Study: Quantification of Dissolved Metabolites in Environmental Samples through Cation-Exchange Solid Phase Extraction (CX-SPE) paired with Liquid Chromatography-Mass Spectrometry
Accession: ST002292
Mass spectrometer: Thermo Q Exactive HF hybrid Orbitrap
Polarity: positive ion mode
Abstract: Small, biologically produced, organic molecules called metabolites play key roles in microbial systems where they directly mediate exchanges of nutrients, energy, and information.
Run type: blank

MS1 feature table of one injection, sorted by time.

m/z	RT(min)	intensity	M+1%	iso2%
302.244	0.21	4.3e4	-	-
193.095	0.21	4.2e4	-	-
252.123	0.21	2.9e4	-	-
286.185	0.21	2.4e4	-	-
198.113	0.21	2.2e4	-	-
261.160	0.21	1.9e4	-	-
288.207	0.23	5.4e4	-	-
297.160	0.23	3.9e4	-	-
398.218	0.23	2.6e4	-	-
411.261	0.23	2.5e4	-	-
337.184	0.23	2.5e4	-	-
127.076	0.23	1.7e4	-	-
269.035	0.24	1.6e5	-	-
213.094	0.24	1.4e5	-	-
136.971	0.24	8.8e4	-	-
144.928	0.24	5.8e4	-	-
224.100	0.24	3.5e4	-	-
300.195	0.24	2.8e4	-	-
213.065	0.24	2.7e4	-	-
211.297	0.24	2.4e4	-	-
462.260	0.24	2.3e4	-	-
90.011	0.26	4.2e4	-	-
180.160	0.26	2.8e4	-	-
317.171	0.27	2.3e4	-	-
112.062	0.29	6.6e4	-	-
120.056	0.29	5.0e4	-	-
78.956	0.29	3.5e4	-	-
216.095	0.29	2.6e4	-	-
192.175	0.29	2.6e4	-	-
115.076	0.29	2.5e4	-	-
71.050	0.29	2.3e4	-	-
208.170	0.29	2.1e4	-	-
397.974	0.31	6.5e4	-	-
96.056	0.31	6.3e4	-	-
241.155	0.31	5.0e4	-	-
122.060	0.31	4.2e4	-	-
134.097	0.31	4.1e4	-	-
126.077	0.31	3.2e4	-	-
150.092	0.31	2.6e4	-	-
106.066	0.31	2.6e4	-	-
70.041	0.31	2.3e4	-	-
214.984	0.31	2.3e4	-	-
220.170	0.31	2.2e4	-	-
210.185	0.31	1.8e4	-	-
294.033	0.32	4.2e4	-	-
103.095	0.32	4.0e4	-	-
144.081	0.32	3.9e4	-	-
158.097	0.32	3.4e4	-	-
107.071	0.32	3.0e4	-	-
319.055	0.32	2.5e4	-	-
136.112	0.32	2.3e4	-	-
138.969	0.34	7.5e4	-	-
91.051	0.34	6.8e4	-	-
108.081	0.34	5.2e4	-	-
136.076	0.34	3.5e4	-	-
124.040	0.34	3.0e4	-	-
105.070	0.34	2.1e4	-	-
355.103	0.35	3.9e4	-	-
148.112	0.35	2.9e4	-	-
101.080	0.35	2.7e4	-	-
111.081	0.35	2.3e4	-	-
179.064	0.35	2.3e4	-	-
182.129	0.35	1.6e4	-	-
229.199	0.37	2.3e4	-	-
95.050	0.37	2.1e4	-	-
121.076	0.37	2.0e4	-	-
175.098	0.37	1.9e4	-	-
213.160	0.37	1.8e4	-	-
273.254	0.40	2.3e4	-	-
101.116	0.40	2.2e4	-	-
149.117	0.42	3.5e4	-	-
130.065	0.42	3.2e4	-	-
134.071	0.42	2.4e4	-	-
403.234	0.42	2.3e4	-	-
107.050	0.43	3.2e4	-	-
126.077	0.43	3.2e4	-	-
236.082	0.43	3.0e4	-	-
252.025	0.43	2.8e4	-	-
407.050	0.43	2.8e4	-	-
390.239	0.43	2.4e4	-	-
105.045	0.45	1.1e5	-	-
166.975	0.45	1.0e5	-	-
194.129	0.45	2.5e4	-	-
313.144	0.45	2.4e4	-	-
247.166	0.45	2.2e4	-	-
135.102	0.45	2.2e4	-	-
154.087	0.45	2.0e4	-	-
246.134	0.45	1.8e4	-	-
226.108	0.47	2.3e4	-	-
430.282	0.47	2.1e4	-	-
137.082	0.47	2.0e4	-	-
165.991	0.47	2.0e4	-	-
180.109	0.47	1.9e4	-	-
255.207	0.47	1.8e4	-	-
279.160	0.47	1.8e4	-	-
388.211	0.47	1.7e4	-	-
256.059	0.48	8.8e4	-	-
312.276	0.48	4.1e4	-	-
181.097	0.48	2.8e4	-	-
151.012	0.48	2.2e4	-	-
224.100	0.48	2.2e4	-	-
166.086	0.48	2.1e4	-	-
334.234	0.48	1.9e4	-	-
410.184	0.48	1.6e4	-	-
189.114	0.51	3.7e4	-	-
145.986	0.51	2.2e4	-	-
406.190	0.51	1.8e4	-	-
212.033	0.53	1.8e5	-	-
132.056	0.53	2.1e4	-	-
251.223	0.53	1.6e4	-	-
104.037	0.54	8.7e4	-	-
207.124	0.54	2.5e4	-	-
218.211	0.54	2.3e4	-	-
184.181	0.54	2.3e4	-	-
401.349	0.54	1.9e4	-	-
292.036	0.56	9.2e4	-	-
107.071	0.56	2.2e4	-	-
115.095	0.56	1.8e4	-	-
105.045	0.57	1.2e5	-	-
126.078	0.57	4.1e4	-	-
217.107	0.57	2.5e4	-	-
421.234	0.57	2.5e4	-	-
325.225	0.57	2.5e4	-	-
194.129	0.57	2.4e4	-	-
536.165	0.57	2.3e4	-	-
165.139	0.57	2.1e4	-	-
281.150	0.57	1.8e4	-	-
259.148	0.57	1.8e4	-	-
395.237	0.57	1.8e4	-	-
391.223	0.57	1.7e4	-	-
353.255	0.57	1.7e4	-	-
615.262	0.59	5.3e4	-	-
227.139	0.59	3.6e4	-	-
345.181	0.59	3.0e4	-	-
164.107	0.59	2.6e4	-	-
425.179	0.59	2.6e4	-	-
210.185	0.59	1.9e4	-	-
80.948	0.61	5.3e4	-	-
314.018	0.61	3.1e4	-	-
105.045	0.62	1.2e5	-	-
467.147	0.62	4.4e4	-	-
294.952	0.62	4.3e4	-	-
101.060	0.62	2.2e4	-	-
288.145	0.62	1.8e4	-	-
432.388	0.64	2.9e4	-	-
358.163	0.64	2.3e4	-	-
246.134	0.64	2.2e4	-	-
177.114	0.64	1.9e4	-	-
271.165	0.64	1.9e4	-	-
357.967	0.64	1.8e4	-	-
343.296	0.65	5.8e4	-	-
313.996	0.65	4.1e4	-	-
252.049	0.65	2.7e4	-	-
213.160	0.65	2.3e4	-	-
493.327	0.65	2.2e4	-	-
253.059	0.65	2.2e4	-	-
198.149	0.65	2.2e4	-	-
275.104	0.65	2.1e4	-	-
318.301	0.65	2.1e4	-	-
352.260	0.65	1.7e4	-	-
220.133	0.67	2.5e4	-	-
166.086	0.67	2.1e4	-	-
198.112	0.67	1.8e4	-	-
229.118	0.68	5.2e4	-	-
133.064	0.68	4.9e4	-	-
247.166	0.68	2.3e4	-	-
403.234	0.68	2.2e4	-	-
319.055	0.68	2.2e4	-	-
209.129	0.68	1.9e4	-	-
94.053	0.68	1.9e4	-	-
128.071	0.70	3.0e4	-	-
61.062	0.72	2.3e4	-	-
179.126	0.72	2.2e4	-	-
82.049	0.72	1.9e4	-	-
154.123	0.72	1.6e4	-	-
302.306	0.73	3.4e4	-	-
315.218	0.73	2.5e4	-	-
410.374	0.73	2.4e4	-	-
301.203	0.73	2.0e4	-	-
121.076	0.73	1.8e4	-	-
246.243	0.75	4.4e4	-	-
411.261	0.75	2.7e4	-	-
82.946	0.75	2.1e4	-	-
370.234	0.75	1.7e4	-	-
272.970	0.76	1.3e5	-	-
279.159	0.76	2.4e4	-	-
422.203	0.76	1.9e4	-	-
406.189	0.76	1.7e4	-	-
93.034	0.78	3.2e4	-	-
406.057	0.78	1.9e4	-	-
113.060	0.78	1.9e4	-	-
381.178	0.78	1.7e4	-	-
251.223	0.78	1.7e4	-	-
257.165	0.79	7.0e4	-	-
578.275	0.79	4.8e4	-	-
461.139	0.79	3.4e4	-	-
280.170	0.79	2.8e4	-	-
416.021	0.79	2.5e4	-	-
161.096	0.79	2.5e4	-	-
151.012	0.79	2.3e4	-	-
